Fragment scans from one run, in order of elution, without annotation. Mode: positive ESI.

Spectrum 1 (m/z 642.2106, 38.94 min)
149.045 : 51
221.084 : 52
223.064 : 144
225.043 : 41
237.080 : 461
267.000 : 48
281.052 : 170
285.010 : 265
299.062 : 193
341.019 : 114
355.070 : 1000
359.030 : 198
371.106 : 39
429.091 : 67

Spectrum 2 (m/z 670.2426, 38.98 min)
100.112 : 35
149.045 : 123
221.085 : 70
223.064 : 112
237.079 : 227
238.079 : 34
266.998 : 49
281.052 : 140
285.010 : 305
286.009 : 36
299.061 : 134
341.019 : 97
355.070 : 1000
356.071 : 227
359.030 : 175
415.038 : 49
429.091 : 52

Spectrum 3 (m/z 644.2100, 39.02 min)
223.064 : 142
225.059 : 82
237.080 : 442
238.080 : 76
239.076 : 248
281.051 : 124
283.048 : 77
285.008 : 132
287.005 : 173
299.060 : 140
301.056 : 143
343.013 : 107
355.070 : 558
356.071 : 318
357.068 : 1000
359.031 : 100
361.027 : 95
407.037 : 80

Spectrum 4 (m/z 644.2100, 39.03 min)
223.082 : 60
225.024 : 41
355.139 : 98
356.156 : 65
357.052 : 196
371.143 : 138
372.092 : 110
373.091 : 289
445.262 : 46
446.152 : 47
447.073 : 210
579.042 : 52
594.247 : 121
595.130 : 1000
609.163 : 150

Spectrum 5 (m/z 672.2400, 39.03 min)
207.032 : 46
223.133 : 143
225.095 : 54
355.113 : 374
356.086 : 250
357.079 : 562
371.077 : 306
372.100 : 198
373.107 : 467
445.185 : 83
446.207 : 78
447.171 : 333
578.412 : 37
579.146 : 73
594.577 : 231
595.198 : 1000
595.844 : 36
609.226 : 205

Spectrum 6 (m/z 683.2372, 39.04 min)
184.062 : 91
195.001 : 122
327.229 : 90
421.350 : 70
498.406 : 104
588.652 : 110
601.763 : 92
602.576 : 72
619.824 : 125
620.595 : 115
623.457 : 116
624.788 : 128
625.504 : 163
636.924 : 67
638.239 : 1000
647.495 : 155
664.639 : 112
665.567 : 220

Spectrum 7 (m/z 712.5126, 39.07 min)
210.926 : 197
439.370 : 155
449.258 : 216
527.430 : 270
576.497 : 640
614.464 : 370
618.306 : 165
625.485 : 427
627.321 : 150
631.502 : 147
638.449 : 148
649.461 : 355
654.175 : 241
656.354 : 211
667.514 : 266
670.373 : 145
694.468 : 1000
695.393 : 447

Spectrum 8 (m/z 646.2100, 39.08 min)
223.026 : 45
225.021 : 68
355.060 : 43
356.065 : 52
357.065 : 175
358.058 : 94
359.055 : 109
371.075 : 45
372.107 : 63
373.097 : 245
374.062 : 131
375.101 : 176
447.101 : 112
448.118 : 66
449.123 : 152
596.313 : 175
597.139 : 1000
611.198 : 163

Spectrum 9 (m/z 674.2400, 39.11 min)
355.170 : 108
356.102 : 205
357.153 : 416
358.131 : 245
359.143 : 256
371.216 : 66
372.176 : 101
373.122 : 404
374.132 : 159
375.082 : 257
447.242 : 192
448.205 : 102
449.109 : 216
580.977 : 90
596.412 : 229
597.251 : 1000
611.099 : 213
656.579 : 70

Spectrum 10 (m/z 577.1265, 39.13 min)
221.032 : 813
239.141 : 168
265.195 : 228
280.993 : 469
355.069 : 1000
371.249 : 174
415.006 : 709
445.182 : 315
489.005 : 539
501.178 : 154
503.287 : 163
517.269 : 179
532.401 : 145
541.491 : 128
558.569 : 254
559.458 : 942
560.422 : 350
568.728 : 113

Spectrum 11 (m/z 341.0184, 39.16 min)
109.127 : 148
123.090 : 118
125.065 : 87
137.122 : 95
209.130 : 101
239.288 : 150
253.235 : 274
266.985 : 437
275.313 : 120
281.313 : 705
285.238 : 167
295.341 : 187
296.324 : 149
299.300 : 265
322.374 : 399
323.262 : 1000
325.102 : 827
326.065 : 732

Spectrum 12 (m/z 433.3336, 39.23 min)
85.100 : 323
99.077 : 143
127.047 : 601
141.097 : 646
148.935 : 88
275.056 : 1000
288.020 : 45
289.116 : 939
293.115 : 236
307.154 : 234

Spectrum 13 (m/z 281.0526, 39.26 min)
105.073 : 117
111.040 : 60
123.146 : 109
137.053 : 46
165.169 : 66
177.100 : 36
179.175 : 45
191.121 : 37
205.170 : 85
221.126 : 139
223.137 : 121
235.191 : 122
237.250 : 54
239.176 : 78
245.204 : 171
253.299 : 52
263.168 : 1000
264.106 : 116

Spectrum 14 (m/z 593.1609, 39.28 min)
194.968 : 119
281.085 : 61
329.086 : 49
355.072 : 1000
371.084 : 148
385.150 : 59
399.264 : 78
463.220 : 62
505.888 : 70
530.548 : 58
532.548 : 111
533.479 : 102
535.432 : 93
547.420 : 70
548.550 : 58
574.712 : 172
575.465 : 241
576.893 : 143

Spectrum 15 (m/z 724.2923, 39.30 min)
360.323 : 150
364.298 : 580
365.240 : 109
386.086 : 201
390.280 : 144
539.477 : 421
577.174 : 112
583.723 : 144
600.619 : 118
626.613 : 238
639.288 : 116
643.570 : 121
661.670 : 293
665.527 : 145
679.528 : 204
705.700 : 231
706.575 : 1000
707.501 : 434

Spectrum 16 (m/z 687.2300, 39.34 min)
341.033 : 173
343.190 : 136
355.092 : 145
356.134 : 151
358.127 : 101
429.198 : 289
430.129 : 573
431.120 : 807
432.081 : 1000
450.389 : 118
455.456 : 102
589.583 : 132
610.364 : 260
627.290 : 179
642.373 : 101
668.739 : 241
669.595 : 259
670.407 : 102

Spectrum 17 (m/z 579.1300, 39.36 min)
221.094 : 505
223.130 : 319
281.048 : 210
283.105 : 161
341.035 : 163
355.132 : 408
356.184 : 181
357.109 : 522
415.077 : 245
417.173 : 269
475.118 : 175
491.168 : 185
519.575 : 151
533.555 : 145
560.571 : 305
561.496 : 680
562.988 : 1000
570.751 : 186

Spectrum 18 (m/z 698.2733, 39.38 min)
221.064 : 206
335.225 : 197
347.312 : 269
364.328 : 644
480.222 : 231
513.286 : 208
533.158 : 164
557.520 : 244
574.467 : 274
593.252 : 232
600.474 : 897
617.422 : 255
635.331 : 432
638.386 : 187
639.441 : 1000
653.396 : 271
680.555 : 871
681.349 : 335

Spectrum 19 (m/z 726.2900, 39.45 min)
183.946 : 1000
363.298 : 184
364.368 : 224
445.320 : 130
453.426 : 123
541.454 : 172
585.524 : 565
610.571 : 87
627.600 : 142
628.594 : 701
645.499 : 91
663.294 : 129
666.475 : 371
667.472 : 258
681.692 : 108
707.362 : 107
708.461 : 940
709.535 : 152

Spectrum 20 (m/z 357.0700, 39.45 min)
267.000 : 15
268.996 : 60
270.976 : 19
285.010 : 101
286.010 : 70
287.007 : 384
341.037 : 14
357.068 : 1000

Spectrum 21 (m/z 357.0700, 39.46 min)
115.016 : 54
133.023 : 30
245.094 : 79
266.954 : 255
267.986 : 211
268.956 : 1000
269.762 : 55
287.058 : 56
297.199 : 34
312.152 : 53
339.241 : 76
341.067 : 60

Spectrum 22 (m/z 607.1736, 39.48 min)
132.939 : 95
163.042 : 904
207.001 : 31
237.047 : 1000
267.315 : 39
281.126 : 56
311.089 : 833
311.869 : 30
355.188 : 36
385.097 : 907
429.099 : 52
503.262 : 37
588.618 : 47
589.527 : 57

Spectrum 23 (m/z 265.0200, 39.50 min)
83.099 : 34
125.005 : 35
131.109 : 31
151.136 : 88
155.113 : 43
163.176 : 71
167.131 : 62
177.154 : 61
181.141 : 43
191.229 : 74
205.131 : 72
207.098 : 93
219.160 : 220
221.174 : 58
223.115 : 136
229.148 : 81
247.123 : 1000
248.035 : 49

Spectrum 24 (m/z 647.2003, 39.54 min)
357.039 : 84
358.076 : 76
359.092 : 139
360.084 : 71
361.102 : 106
373.034 : 113
374.121 : 92
375.159 : 184
377.121 : 78
449.122 : 108
451.039 : 80
583.178 : 90
597.555 : 83
599.048 : 1000
613.207 : 161
629.719 : 74
630.483 : 100
631.587 : 76

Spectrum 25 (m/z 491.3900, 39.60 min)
401.045 : 30
402.092 : 33
402.955 : 238
403.909 : 62
417.169 : 51
431.315 : 43
433.343 : 41
445.136 : 68
446.276 : 1000
473.350 : 222

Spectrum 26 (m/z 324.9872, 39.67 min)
135.122 : 59
165.189 : 80
179.103 : 43
193.783 : 49
207.105 : 45
215.139 : 43
223.152 : 70
235.067 : 46
251.143 : 100
265.083 : 202
266.035 : 73
267.261 : 110
279.183 : 171
283.145 : 49
289.240 : 135
293.108 : 70
307.191 : 1000
308.122 : 161

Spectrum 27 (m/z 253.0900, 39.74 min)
109.110 : 52
123.059 : 43
155.166 : 58
165.163 : 30
169.054 : 86
175.203 : 43
177.065 : 74
193.098 : 153
195.072 : 872
195.802 : 53
197.155 : 65
207.157 : 139
210.971 : 834
211.763 : 40
217.161 : 238
225.266 : 57
235.125 : 1000
235.936 : 57

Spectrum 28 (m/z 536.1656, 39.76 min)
147.066 : 47
149.045 : 666
167.056 : 164
221.085 : 119
223.064 : 72
225.043 : 103
239.096 : 51
281.052 : 718
283.031 : 38
299.062 : 1000
326.966 : 91
341.019 : 79
344.977 : 352
359.029 : 117
415.038 : 125

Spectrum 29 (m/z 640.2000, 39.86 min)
280.998 : 865
297.022 : 1000
298.987 : 294
355.032 : 471
371.110 : 115
373.042 : 227
445.193 : 81
455.327 : 92
535.105 : 65
559.583 : 57
576.595 : 76
577.508 : 113
582.309 : 69
583.354 : 184
584.336 : 49
594.955 : 905
621.628 : 112
622.384 : 199

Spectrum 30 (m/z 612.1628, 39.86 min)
149.045 : 261
221.085 : 385
222.086 : 61
223.081 : 176
239.095 : 149
281.052 : 150
283.051 : 84
285.010 : 291
286.009 : 134
287.006 : 224
299.062 : 239
301.059 : 213
355.071 : 762
356.072 : 347
357.068 : 1000
402.986 : 111
417.035 : 78
420.994 : 105

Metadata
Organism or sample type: Mus musculus
Instrument: LTQ Orbitrap Velos
Preparation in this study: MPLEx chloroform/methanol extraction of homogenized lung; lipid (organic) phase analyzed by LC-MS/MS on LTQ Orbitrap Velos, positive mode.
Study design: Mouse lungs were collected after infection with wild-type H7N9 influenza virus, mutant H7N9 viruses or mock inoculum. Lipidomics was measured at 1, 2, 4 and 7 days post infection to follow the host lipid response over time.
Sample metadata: material: lung; method: lipidomics LC-MS/MS positive mode, LTQ Orbitrap Velos; time: 2 days
Data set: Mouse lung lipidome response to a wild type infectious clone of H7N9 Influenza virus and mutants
